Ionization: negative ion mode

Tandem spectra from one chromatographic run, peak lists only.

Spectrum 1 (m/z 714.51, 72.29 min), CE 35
(461.22) 3
(460.15) 4
(459.27) 11
(458.11) 2
(453.09) 3
(452.14) 16
(280.27) 16
(279.21) 100
(256.15) 4
(255.21) 26

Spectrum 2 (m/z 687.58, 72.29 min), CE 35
(642.61) 5
(641.54) 100

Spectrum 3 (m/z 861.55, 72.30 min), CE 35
(845.72) 29
(843.95) 20
(843.30) 27
(842.42) 22
(840.93) 28
(818.18) 53
(817.10) 20
(816.34) 41
(815.29) 100
(814.36) 72
(813.38) 55
(801.43) 92
(800.37) 41
(799.45) 84
(796.16) 34
(793.50) 42
(792.57) 42
(791.84) 66
(790.69) 24
(776.37) 26
(773.30) 25
(768.25) 78
(725.78) 28
(724.77) 40
(723.77) 41
(640.10) 29
(638.03) 24
(552.10) 48

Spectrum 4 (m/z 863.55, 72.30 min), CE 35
(845.71) 22
(843.52) 17
(829.61) 11
(825.63) 14
(818.45) 32
(817.62) 31
(816.67) 46
(815.48) 100
(814.80) 10
(801.38) 20
(794.88) 19
(793.83) 78
(771.28) 13
(769.40) 21
(765.23) 11
(761.48) 14
(726.78) 14
(725.87) 23
(684.31) 10
(682.32) 12
(643.88) 15
(635.23) 13
(622.00) 25
(590.93) 15
(554.08) 15
(535.08) 12
(534.05) 13
(510.04) 11

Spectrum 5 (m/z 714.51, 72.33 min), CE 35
(532.44) 3
(476.28) 3
(461.12) 2
(460.10) 4
(459.11) 12
(453.25) 3
(452.25) 14
(280.21) 14
(279.20) 100
(256.29) 3
(255.23) 28

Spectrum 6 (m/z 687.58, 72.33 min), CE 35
(642.50) 6
(641.53) 100

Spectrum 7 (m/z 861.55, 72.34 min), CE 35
(861.63) 22
(859.30) 16
(845.52) 19
(842.16) 25
(818.44) 26
(816.36) 23
(815.38) 100
(814.31) 62
(813.29) 38
(810.32) 20
(800.38) 32
(799.47) 38
(794.24) 32
(793.24) 22
(792.26) 41
(791.47) 43
(783.37) 14
(770.38) 15
(769.25) 22
(768.24) 41
(765.45) 13
(764.45) 13
(725.86) 33
(724.24) 20
(706.49) 20
(640.11) 14
(599.34) 14
(552.26) 34

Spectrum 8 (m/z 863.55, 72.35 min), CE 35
(861.58) 34
(846.59) 20
(842.99) 21
(827.69) 15
(826.62) 14
(824.91) 18
(818.58) 32
(817.45) 70
(816.67) 50
(815.88) 100
(815.10) 60
(802.27) 16
(801.11) 15
(795.06) 31
(794.08) 58
(793.20) 38
(777.31) 11
(769.54) 15
(747.28) 16
(726.56) 33
(725.75) 35
(640.97) 16
(621.88) 16
(593.30) 16
(571.26) 12
(552.09) 32
(537.32) 12
(453.21) 12

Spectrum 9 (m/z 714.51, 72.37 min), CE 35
(699.47) 2
(697.49) 2
(532.30) 3
(476.23) 2
(460.16) 4
(459.17) 10
(458.29) 2
(453.28) 3
(452.18) 17
(434.13) 3
(280.14) 17
(279.16) 100
(256.28) 4
(255.22) 29

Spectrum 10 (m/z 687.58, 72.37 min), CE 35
(642.54) 4
(641.50) 100

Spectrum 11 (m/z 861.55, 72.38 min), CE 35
(861.78) 15
(844.49) 13
(843.39) 20
(842.55) 15
(825.69) 14
(817.39) 28
(816.51) 20
(815.56) 100
(814.52) 67
(813.73) 44
(812.86) 23
(800.25) 33
(799.27) 74
(794.23) 14
(793.43) 22
(792.67) 56
(791.98) 36
(790.88) 15
(782.36) 17
(775.36) 17
(768.34) 37
(725.62) 23
(724.67) 15
(704.80) 18
(640.40) 13
(576.13) 16
(552.06) 32
(532.04) 13

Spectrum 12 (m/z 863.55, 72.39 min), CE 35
(847.38) 11
(844.68) 23
(843.75) 15
(818.33) 36
(817.31) 49
(816.41) 27
(815.46) 100
(802.26) 9
(801.42) 17
(795.47) 16
(794.30) 80
(793.05) 12
(783.40) 18
(775.72) 11
(771.60) 10
(768.35) 20
(727.71) 10
(726.95) 15
(725.64) 23
(645.05) 12
(636.23) 9
(635.17) 11
(621.54) 10
(609.74) 12
(608.71) 10
(552.08) 9
(533.53) 12
(426.08) 10

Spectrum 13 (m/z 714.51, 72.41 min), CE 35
(532.50) 2
(461.28) 2
(460.26) 5
(459.24) 11
(453.22) 2
(452.26) 18
(280.25) 13
(279.21) 100
(256.33) 4
(255.22) 26

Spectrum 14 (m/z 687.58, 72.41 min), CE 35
(642.56) 3
(641.51) 100

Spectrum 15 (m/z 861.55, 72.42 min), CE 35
(861.38) 16
(859.47) 36
(845.41) 16
(844.54) 18
(843.67) 18
(818.15) 37
(816.28) 24
(815.51) 100
(814.33) 73
(813.49) 94
(812.62) 44
(803.54) 21
(801.39) 45
(800.27) 60
(799.48) 34
(794.43) 22
(792.84) 34
(792.05) 52
(791.06) 27
(775.53) 25
(769.34) 35
(768.22) 62
(765.26) 26
(748.02) 16
(724.92) 36
(715.50) 17
(639.53) 21
(551.96) 64

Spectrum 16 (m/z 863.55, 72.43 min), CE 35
(861.85) 11
(847.84) 10
(846.69) 13
(845.32) 28
(843.42) 10
(830.47) 15
(825.54) 9
(818.41) 23
(817.47) 53
(816.52) 48
(815.51) 100
(803.42) 9
(802.55) 17
(801.51) 20
(795.52) 21
(794.56) 60
(793.63) 58
(771.70) 9
(770.29) 13
(769.42) 10
(727.53) 21
(726.64) 9
(725.55) 35
(622.28) 9
(621.32) 12
(608.05) 9
(576.87) 8
(552.93) 11

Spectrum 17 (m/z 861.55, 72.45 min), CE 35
(859.51) 27
(845.58) 23
(843.40) 21
(842.68) 25
(841.76) 34
(817.26) 25
(816.28) 76
(815.28) 71
(814.16) 100
(813.11) 62
(801.58) 42
(800.32) 49
(799.40) 65
(796.00) 23
(793.45) 47
(792.51) 36
(791.48) 50
(782.79) 21
(776.33) 21
(769.32) 22
(768.38) 57
(767.33) 27
(764.40) 21
(725.69) 52
(723.59) 27
(706.59) 23
(640.16) 30
(552.10) 50

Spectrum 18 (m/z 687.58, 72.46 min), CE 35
(642.46) 5
(641.52) 100

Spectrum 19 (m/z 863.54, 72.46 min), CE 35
(849.48) 13
(847.57) 17
(846.63) 21
(845.58) 20
(844.41) 20
(843.16) 18
(829.51) 13
(818.49) 22
(817.51) 48
(816.59) 52
(815.66) 100
(801.32) 12
(795.31) 42
(794.43) 52
(793.79) 62
(786.28) 20
(769.41) 31
(727.44) 18
(726.62) 15
(714.35) 10
(710.49) 11
(704.81) 11
(657.82) 10
(642.08) 12
(624.98) 12
(607.33) 17
(552.15) 13
(549.48) 11

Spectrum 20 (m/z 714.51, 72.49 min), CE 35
(668.06) 3
(461.17) 3
(460.30) 6
(459.26) 13
(458.06) 3
(453.27) 4
(452.16) 20
(280.19) 17
(279.18) 100
(256.13) 4
(255.11) 37

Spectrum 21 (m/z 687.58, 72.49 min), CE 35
(642.45) 3
(641.52) 100

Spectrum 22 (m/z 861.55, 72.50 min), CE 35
(845.43) 33
(841.88) 14
(818.50) 15
(817.58) 26
(816.58) 32
(815.53) 62
(814.52) 100
(813.44) 87
(802.60) 16
(801.40) 42
(800.53) 27
(799.54) 39
(793.85) 46
(792.46) 36
(791.17) 21
(782.28) 14
(768.99) 20
(768.23) 42
(767.06) 14
(764.34) 29
(725.46) 20
(713.67) 15
(711.32) 15
(706.81) 25
(683.68) 16
(598.41) 13
(576.11) 25
(552.23) 44

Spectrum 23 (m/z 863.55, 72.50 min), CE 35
(861.84) 12
(847.42) 16
(845.36) 12
(844.56) 24
(843.45) 14
(831.71) 13
(819.34) 13
(818.41) 21
(817.27) 67
(816.40) 49
(815.39) 51
(811.18) 12
(801.59) 12
(795.15) 16
(794.11) 100
(793.14) 14
(776.85) 13
(769.38) 17
(766.34) 10
(748.20) 25
(727.14) 29
(725.63) 21
(708.80) 11
(663.63) 10
(607.43) 12
(594.21) 11
(577.12) 12
(552.57) 19

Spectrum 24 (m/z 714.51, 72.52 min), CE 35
(697.41) 3
(476.06) 2
(461.06) 4
(460.14) 7
(459.25) 12
(452.21) 17
(280.24) 14
(279.17) 100
(256.30) 3
(255.15) 28

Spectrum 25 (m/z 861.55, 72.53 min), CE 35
(846.60) 19
(843.37) 35
(842.08) 32
(841.14) 39
(824.20) 26
(818.18) 34
(816.00) 56
(815.28) 95
(814.35) 96
(813.42) 100
(801.36) 22
(800.41) 49
(799.30) 52
(796.37) 25
(793.35) 61
(792.36) 69
(791.41) 67
(786.24) 22
(769.40) 52
(768.23) 44
(725.58) 24
(723.75) 28
(634.48) 19
(633.40) 19
(623.13) 23
(607.37) 34
(576.12) 31
(552.13) 64

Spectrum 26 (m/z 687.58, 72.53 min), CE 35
(642.62) 4
(641.51) 100

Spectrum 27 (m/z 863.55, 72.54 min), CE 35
(863.22) 23
(849.72) 25
(847.54) 14
(846.51) 28
(845.47) 15
(832.43) 20
(819.51) 18
(818.54) 25
(817.45) 67
(816.56) 74
(815.63) 100
(805.70) 14
(803.45) 18
(801.40) 30
(797.04) 17
(795.33) 34
(794.28) 64
(793.56) 33
(770.20) 15
(769.35) 20
(726.65) 28
(725.48) 36
(706.62) 22
(642.56) 31
(640.11) 14
(621.87) 29
(553.30) 16
(552.37) 19

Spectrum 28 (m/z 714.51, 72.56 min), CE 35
(667.98) 3
(476.13) 2
(461.19) 2
(460.22) 4
(459.17) 13
(458.12) 3
(453.23) 4
(452.14) 16
(280.27) 18
(279.20) 100
(256.30) 4
(255.20) 26

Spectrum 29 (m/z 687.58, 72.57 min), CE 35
(642.54) 3
(641.54) 100

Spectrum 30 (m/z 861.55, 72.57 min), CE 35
(847.38) 31
(845.48) 41
(844.47) 23
(842.34) 22
(825.78) 18
(824.84) 38
(818.47) 26
(817.15) 39
(816.01) 26
(815.27) 77
(814.29) 100
(813.17) 63
(810.17) 23
(809.18) 16
(801.30) 21
(800.21) 46
(799.30) 39
(794.65) 20
(793.59) 62
(792.38) 45
(791.21) 18
(769.37) 31
(768.37) 37
(764.31) 17
(761.87) 16
(639.73) 16
(607.19) 19
(552.19) 33

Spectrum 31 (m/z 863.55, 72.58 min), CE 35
(861.59) 32
(847.41) 15
(846.47) 20
(845.57) 18
(844.24) 17
(842.78) 23
(819.48) 27
(818.39) 27
(817.62) 38
(816.90) 64
(815.95) 32
(815.32) 99
(804.25) 15
(802.38) 49
(801.32) 18
(795.42) 32
(794.33) 100
(793.29) 54
(777.48) 16
(775.42) 25
(773.28) 16
(769.39) 18
(748.60) 27
(747.13) 32
(727.77) 28
(726.49) 43
(725.68) 32
(553.11) 28

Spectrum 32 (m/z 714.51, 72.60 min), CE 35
(532.38) 2
(476.16) 3
(461.25) 2
(460.30) 5
(459.23) 9
(453.24) 3
(452.13) 15
(280.29) 15
(279.21) 100
(256.17) 4
(255.22) 27

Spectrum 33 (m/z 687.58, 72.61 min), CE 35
(642.55) 4
(641.53) 100

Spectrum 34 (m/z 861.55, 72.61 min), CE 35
(859.39) 19
(845.57) 16
(843.17) 13
(842.39) 33
(817.71) 24
(816.09) 54
(815.18) 39
(814.28) 100
(813.29) 51
(801.41) 21
(800.39) 55
(799.37) 20
(793.17) 27
(792.33) 36
(791.41) 40
(773.25) 29
(769.39) 16
(768.44) 55
(764.34) 25
(725.56) 15
(640.15) 21
(609.19) 15
(607.16) 12
(576.29) 16
(553.05) 18
(552.04) 27
(532.25) 13
(462.93) 12

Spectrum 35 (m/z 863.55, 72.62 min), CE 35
(863.19) 16
(861.32) 25
(846.33) 14
(843.04) 13
(829.89) 17
(827.70) 11
(825.31) 11
(819.59) 14
(818.50) 48
(817.39) 82
(816.50) 39
(815.67) 100
(804.49) 15
(802.25) 20
(801.30) 23
(795.38) 35
(794.35) 68
(793.48) 36
(768.41) 12
(767.46) 11
(747.94) 14
(727.24) 16
(726.39) 31
(725.62) 13
(622.29) 19
(621.27) 18
(597.42) 15
(552.90) 12

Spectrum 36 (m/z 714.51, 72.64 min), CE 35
(699.50) 2
(697.58) 3
(476.06) 2
(461.34) 4
(460.23) 5
(459.22) 15
(453.13) 3
(452.15) 19
(280.22) 17
(279.18) 100
(256.32) 3
(255.26) 23

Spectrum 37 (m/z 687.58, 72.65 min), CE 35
(642.51) 4
(641.48) 100

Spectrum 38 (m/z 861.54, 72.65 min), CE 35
(841.48) 15
(824.48) 32
(818.32) 15
(816.69) 13
(815.59) 61
(814.46) 100
(813.28) 76
(800.34) 62
(799.45) 21
(794.05) 23
(793.23) 18
(792.08) 39
(783.29) 28
(775.28) 13
(770.63) 17
(769.16) 22
(768.33) 27
(725.62) 24
(723.72) 23
(706.65) 18
(704.54) 21
(640.27) 27
(622.86) 15
(605.53) 13
(576.16) 13
(554.21) 13
(552.22) 56
(550.94) 17

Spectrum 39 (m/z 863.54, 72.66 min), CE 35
(846.52) 13
(845.33) 14
(844.52) 15
(826.23) 22
(819.51) 36
(818.42) 30
(817.51) 47
(816.57) 99
(815.38) 100
(803.23) 14
(802.26) 14
(801.18) 40
(799.11) 17
(795.38) 38
(794.35) 80
(793.16) 25
(768.99) 16
(765.42) 32
(726.55) 24
(725.82) 24
(725.04) 22
(719.28) 19
(704.51) 15
(622.21) 41
(621.42) 13
(607.29) 14
(593.29) 21
(567.24) 13

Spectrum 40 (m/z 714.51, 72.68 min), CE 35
(668.16) 2
(461.15) 2
(460.09) 5
(459.21) 11
(458.54) 3
(453.27) 3
(452.19) 16
(280.29) 14
(279.16) 100
(256.34) 5
(255.17) 23

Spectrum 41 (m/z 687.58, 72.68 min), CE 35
(642.51) 4
(641.46) 100

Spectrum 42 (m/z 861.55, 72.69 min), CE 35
(845.52) 12
(842.03) 12
(841.18) 54
(824.25) 19
(816.61) 47
(815.90) 63
(815.26) 36
(814.25) 100
(813.26) 70
(801.46) 40
(800.28) 57
(799.10) 19
(796.38) 14
(794.21) 15
(793.45) 68
(792.21) 37
(791.25) 39
(775.39) 20
(769.36) 37
(768.37) 40
(725.49) 26
(724.44) 40
(715.72) 16
(656.34) 14
(640.46) 12
(637.77) 17
(605.26) 18
(553.19) 31

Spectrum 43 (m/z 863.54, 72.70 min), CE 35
(861.34) 23
(849.61) 10
(846.80) 11
(846.02) 11
(845.20) 19
(844.14) 13
(840.55) 15
(819.54) 14
(818.37) 24
(817.03) 48
(815.63) 100
(814.80) 43
(802.57) 20
(801.33) 10
(795.72) 19
(794.67) 53
(793.62) 42
(769.30) 17
(748.54) 10
(734.55) 10
(726.86) 37
(725.53) 32
(709.62) 14
(625.53) 14
(622.03) 15
(607.21) 18
(553.03) 16
(536.32) 10

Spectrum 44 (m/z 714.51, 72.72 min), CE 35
(668.30) 3
(461.24) 3
(460.16) 6
(459.20) 13
(453.25) 3
(452.20) 18
(434.23) 2
(280.24) 14
(279.17) 100
(256.23) 3
(255.22) 26

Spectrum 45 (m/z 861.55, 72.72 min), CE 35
(861.62) 13
(845.33) 19
(842.31) 32
(841.07) 16
(824.51) 23
(818.21) 31
(817.43) 18
(816.18) 47
(815.18) 75
(814.31) 100
(813.15) 56
(800.60) 23
(799.60) 20
(796.52) 23
(794.12) 13
(793.03) 13
(792.30) 27
(791.49) 14
(773.29) 16
(769.30) 33
(768.39) 26
(730.26) 12
(725.86) 16
(685.61) 12
(640.11) 13
(639.17) 11
(607.44) 11
(551.99) 33

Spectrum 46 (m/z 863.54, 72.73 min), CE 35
(863.57) 16
(861.33) 33
(847.39) 29
(845.60) 23
(828.68) 17
(819.64) 29
(818.55) 36
(817.23) 100
(816.27) 66
(815.34) 61
(810.53) 18
(803.52) 22
(795.63) 18
(795.03) 50
(794.02) 67
(792.69) 20
(774.29) 27
(770.52) 32
(769.54) 24
(747.58) 17
(736.63) 17
(727.13) 18
(726.38) 39
(725.43) 59
(622.10) 34
(605.44) 16
(554.33) 16
(552.99) 19

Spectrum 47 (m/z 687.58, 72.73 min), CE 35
(642.55) 4
(641.50) 100

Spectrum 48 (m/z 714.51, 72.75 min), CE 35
(461.33) 2
(460.21) 6
(459.16) 12
(458.15) 3
(452.18) 18
(280.29) 15
(279.20) 100
(256.25) 4
(255.24) 29

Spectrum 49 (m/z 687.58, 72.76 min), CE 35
(642.44) 4
(641.48) 100

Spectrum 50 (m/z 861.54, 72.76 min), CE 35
(861.45) 38
(859.39) 18
(845.59) 15
(844.56) 54
(843.00) 18
(841.96) 32
(817.63) 26
(816.32) 37
(815.38) 100
(814.42) 77
(813.35) 75
(801.26) 32
(800.48) 38
(799.71) 19
(795.58) 14
(792.66) 79
(791.61) 44
(775.42) 16
(771.29) 20
(769.51) 16
(768.36) 55
(725.46) 16
(724.76) 15
(640.04) 14
(632.72) 17
(607.32) 16
(552.21) 49
(529.16) 15

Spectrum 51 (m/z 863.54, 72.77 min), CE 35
(861.48) 15
(846.22) 14
(845.09) 21
(831.40) 15
(819.60) 15
(818.55) 21
(817.80) 22
(816.87) 62
(816.01) 100
(815.08) 34
(811.16) 18
(802.30) 23
(801.26) 14
(795.59) 24
(794.76) 49
(793.98) 71
(783.34) 12
(769.15) 18
(765.25) 17
(726.83) 33
(726.01) 44
(714.84) 13
(708.59) 13
(642.00) 25
(621.78) 13
(607.20) 18
(575.27) 15
(553.22) 18
